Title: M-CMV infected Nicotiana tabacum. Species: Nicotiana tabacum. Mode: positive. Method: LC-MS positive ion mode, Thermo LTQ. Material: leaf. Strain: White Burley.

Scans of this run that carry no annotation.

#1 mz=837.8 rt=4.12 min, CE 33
strong (>30%): 818.4 675.2 676.5 805.8 805.0 820.1 804.2 800.6 749.8 790.3 674.1 819.4 806.7 657.4 821.1
medium (5-30%): 658.6 656.5 714.7 738.6 651.8 796.3 802.8 713.4 801.8 716.3 822.2 755.4 774.5

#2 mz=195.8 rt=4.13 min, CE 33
strong (>30%): 164.0 163.2
medium (5-30%): 177.1 177.9 134.0 167.1 181.7
weak (<5%): 179.0 135.1 150.1 149.1 180.7 161.1 168.1 133.0

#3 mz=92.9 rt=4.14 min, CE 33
strong (>30%): 92.9
weak (<5%): 60.9

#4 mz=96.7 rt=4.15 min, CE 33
strong (>30%): 97.0
weak (<5%): 68.7

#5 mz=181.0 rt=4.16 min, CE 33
strong (>30%): 134.0 133.0 163.0
medium (5-30%): 135.0 162.1
weak (<5%): 149.0 164.0 160.9

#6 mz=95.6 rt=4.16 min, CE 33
strong (>30%): 95.9 94.8

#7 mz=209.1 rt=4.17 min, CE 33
strong (>30%): 191.1
medium (5-30%): 109.0 134.9 153.1 122.9 173.2
weak (<5%): 134.3 149.1

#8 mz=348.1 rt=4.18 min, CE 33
strong (>30%): 331.1
medium (5-30%): 313.1 209.1
weak (<5%): 227.2

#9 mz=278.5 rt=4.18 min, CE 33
strong (>30%): 233.1
medium (5-30%): 234.2 116.9 90.8 104.9 204.8 155.0 191.1 149.0
weak (<5%): 179.2 202.9 84.1 141.0 192.1 118.0 218.1 230.9 207.1 156.0

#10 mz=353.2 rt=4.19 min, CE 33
strong (>30%): 309.3 249.2
medium (5-30%): 310.3 267.2 250.2 205.2
weak (<5%): 335.3 268.3 334.3 206.2

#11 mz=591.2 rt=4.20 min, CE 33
strong (>30%): 278.2
weak (<5%): 233.3

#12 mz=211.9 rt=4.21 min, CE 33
strong (>30%): 195.2
medium (5-30%): 193.1 194.1 179.0 149.0 175.2
weak (<5%): 165.1 183.1 169.1 166.1 185.0 123.0 137.1 109.0 184.0 131.2 163.1 139.0 192.4 94.8 80.9 151.2 120.9 112.9 127.0 191.1 150.1 143.0

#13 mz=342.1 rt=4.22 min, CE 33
strong (>30%): 325.2

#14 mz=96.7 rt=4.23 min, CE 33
strong (>30%): 96.9
weak (<5%): 68.9

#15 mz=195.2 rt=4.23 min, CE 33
strong (>30%): 134.0
medium (5-30%): 135.1 133.0
weak (<5%): 163.0

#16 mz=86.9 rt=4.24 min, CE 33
strong (>30%): 86.8
weak (<5%): 57.9 70.0 59.0 56.9

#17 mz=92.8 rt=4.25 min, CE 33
strong (>30%): 92.9 91.9

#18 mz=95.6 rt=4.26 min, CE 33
strong (>30%): 95.9
weak (<5%): 66.9

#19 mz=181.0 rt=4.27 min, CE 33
strong (>30%): 134.1 133.0 163.1
medium (5-30%): 135.1 162.2 148.9
weak (<5%): 161.0 164.0

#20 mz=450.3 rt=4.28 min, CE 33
strong (>30%): 433.3

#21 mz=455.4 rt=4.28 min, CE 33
strong (>30%): 327.3 411.4
medium (5-30%): 437.3 328.2 367.3 436.3 293.2 385.3 239.3 424.5 412.5
weak (<5%): 257.3 309.3 275.4 315.1 323.4 311.2 240.2 395.2 283.4 447.3 427.1 329.5 373.5 423.6 399.4

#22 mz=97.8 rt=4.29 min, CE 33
strong (>30%): 97.9
weak (<5%): 69.0 54.9

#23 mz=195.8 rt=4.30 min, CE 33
strong (>30%): 163.9
medium (5-30%): 163.0 133.9 134.9 177.9 177.1
weak (<5%): 181.7 179.0 167.0 136.1 149.0

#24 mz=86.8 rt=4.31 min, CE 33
strong (>30%): 86.9
weak (<5%): 68.9

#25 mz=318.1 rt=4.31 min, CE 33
strong (>30%): 283.1 265.2 185.0 247.2
medium (5-30%): 300.3 167.2
weak (<5%): 299.3 229.2 289.3 301.1 224.9 271.2 285.2

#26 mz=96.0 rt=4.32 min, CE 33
strong (>30%): 95.9 95.0

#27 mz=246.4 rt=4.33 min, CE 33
strong (>30%): 228.3
medium (5-30%): 105.9 229.3 88.0 102.0
weak (<5%): 202.3 184.2

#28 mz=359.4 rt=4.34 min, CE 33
strong (>30%): 313.3
medium (5-30%): 317.3 314.3 312.4
weak (<5%): 316.3 318.3 315.5

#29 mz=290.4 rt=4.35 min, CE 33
strong (>30%): 228.2
medium (5-30%): 229.3 272.3
weak (<5%): 273.4

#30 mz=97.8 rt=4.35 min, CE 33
strong (>30%): 97.9
weak (<5%): 68.9 54.9

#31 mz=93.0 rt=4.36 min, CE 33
strong (>30%): 93.0
weak (<5%): 60.9 91.0 80.9 64.0

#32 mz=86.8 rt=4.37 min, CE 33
strong (>30%): 86.9 85.9

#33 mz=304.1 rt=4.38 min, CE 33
strong (>30%): 286.7
medium (5-30%): 199.1 286.0 285.2
weak (<5%): 269.1 111.0 272.2 273.2 271.0 267.1

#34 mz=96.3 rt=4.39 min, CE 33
strong (>30%): 95.8 94.9

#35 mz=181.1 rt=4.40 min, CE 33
strong (>30%): 134.1 133.0 135.1 163.1
medium (5-30%): 162.5 145.0 106.9 148.8 139.0
weak (<5%): 95.0 121.0 123.1 164.2 132.1 161.1 136.1 153.1 137.2 125.0 80.9 109.1

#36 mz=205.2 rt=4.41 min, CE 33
strong (>30%): 187.1 186.1
medium (5-30%): 170.0 169.1 188.1
weak (<5%): 149.0 172.8 174.1 159.0 172.0

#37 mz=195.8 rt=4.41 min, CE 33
strong (>30%): 163.9
medium (5-30%): 162.9 177.1 178.1 181.6
weak (<5%): 134.1 179.1 135.1 167.2 168.0

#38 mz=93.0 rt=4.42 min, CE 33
strong (>30%): 93.0
weak (<5%): 61.0 60.0 75.0 73.9

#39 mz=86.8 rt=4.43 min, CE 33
strong (>30%): 86.8
weak (<5%): 69.0

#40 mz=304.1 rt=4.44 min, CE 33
strong (>30%): 287.0
medium (5-30%): 286.3 199.0 285.3
weak (<5%): 111.1 269.4 271.0 272.1 275.3 284.4 267.3 198.4 132.9 268.2

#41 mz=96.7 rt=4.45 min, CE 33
strong (>30%): 96.8
weak (<5%): 68.9 65.0 67.0

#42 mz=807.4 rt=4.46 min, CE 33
strong (>30%): 775.5
medium (5-30%): 613.4 645.3 684.3
weak (<5%): 652.5 490.4 776.5 757.5 522.4 644.2

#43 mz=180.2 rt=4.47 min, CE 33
strong (>30%): 133.9 133.0 163.0
medium (5-30%): 135.1 162.0 132.0 160.9 148.1
weak (<5%): 151.0 180.0 152.1 147.0 145.0 123.1 137.0 138.1

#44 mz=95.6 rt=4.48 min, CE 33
strong (>30%): 95.8 94.9

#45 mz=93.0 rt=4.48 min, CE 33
strong (>30%): 92.8
weak (<5%): 61.0 90.8 74.0 75.0

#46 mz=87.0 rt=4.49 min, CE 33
strong (>30%): 86.9 85.9

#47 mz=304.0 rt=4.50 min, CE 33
strong (>30%): 286.8
medium (5-30%): 199.1 285.2 286.1
weak (<5%): 267.2 111.0 271.1 198.5 257.1 245.0

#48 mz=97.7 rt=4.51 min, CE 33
strong (>30%): 97.9
medium (5-30%): 68.9
weak (<5%): 54.9

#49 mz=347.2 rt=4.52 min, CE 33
strong (>30%): 330.2
medium (5-30%): 329.1

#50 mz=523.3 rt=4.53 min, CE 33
strong (>30%): 193.0 343.3 430.3 324.3 329.4 476.4 342.1 477.3
medium (5-30%): 353.4 504.5 192.3 505.4 431.3 429.3 194.1 301.3 325.3 344.3 296.2 369.4 269.2 328.4 341.5 174.1 323.3 205.2 174.9 506.2

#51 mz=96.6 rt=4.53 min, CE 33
strong (>30%): 97.0
weak (<5%): 69.0
